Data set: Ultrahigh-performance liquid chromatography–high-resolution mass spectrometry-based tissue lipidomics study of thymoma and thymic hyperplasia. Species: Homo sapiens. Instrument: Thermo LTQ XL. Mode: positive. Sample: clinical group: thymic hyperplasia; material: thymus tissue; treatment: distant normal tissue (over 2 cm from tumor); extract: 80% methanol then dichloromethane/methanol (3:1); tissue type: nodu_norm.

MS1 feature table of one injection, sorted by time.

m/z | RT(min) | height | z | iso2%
787.439 | 14.33 | 4.9e3 | 2 | -
791.693 | 14.33 | 3.9e3 | - | -
814.589 | 14.33 | 3.6e3 | - | -
826.671 | 14.34 | 8.4e3 | 1 | -
787.994 | 14.34 | 4.5e3 | 2 | -
790.243 | 14.34 | 3.7e3 | 3 | -
809.648 | 14.36 | 4.7e4 | 1 | 13
788.705 | 14.36 | 4.0e4 | 1 | -
799.645 | 14.36 | 2.3e4 | 2 | -
594.580 | 14.36 | 1.9e4 | 1 | -
196.920 | 14.36 | 1.5e4 | - | -
632.632 | 14.36 | 8.7e3 | 1 | -
925.615 | 14.36 | 6.4e3 | - | -
788.814 | 14.36 | 5.7e3 | - | -
787.418 | 14.36 | 5.4e3 | 3 | -
197.045 | 14.36 | 5.1e3 | - | -
429.145 | 14.36 | 4.8e3 | - | -
628.599 | 14.36 | 4.6e3 | - | -
787.353 | 14.36 | 4.6e3 | 2 | -
787.375 | 14.36 | 4.4e3 | 2 | -
965.571 | 14.36 | 3.7e3 | - | -
857.629 | 14.38 | 6.3e4 | 1 | 13
839.697 | 14.38 | 5.8e4 | 1 | 13
946.715 | 14.38 | 2.0e4 | 1 | 18
691.669 | 14.38 | 1.9e4 | 1 | -
813.155 | 14.38 | 1.4e4 | - | -
866.659 | 14.38 | 8.2e3 | 1 | -
814.729 | 14.38 | 8.0e3 | - | -
198.700 | 14.38 | 7.6e3 | - | -
991.608 | 14.38 | 6.6e3 | - | -
197.170 | 14.38 | 6.5e3 | - | -
825.620 | 14.38 | 5.3e3 | - | -
1192.972 | 14.38 | 5.3e3 | 2 | -
787.431 | 14.38 | 4.6e3 | 2 | -
787.325 | 14.38 | 4.6e3 | - | -
832.601 | 14.38 | 4.4e3 | - | -
787.409 | 14.38 | 4.3e3 | 2 | -
787.726 | 14.39 | 2.5e4 | 1 | 36
787.606 | 14.39 | 2.3e4 | - | -
814.723 | 14.39 | 1.7e4 | - | -
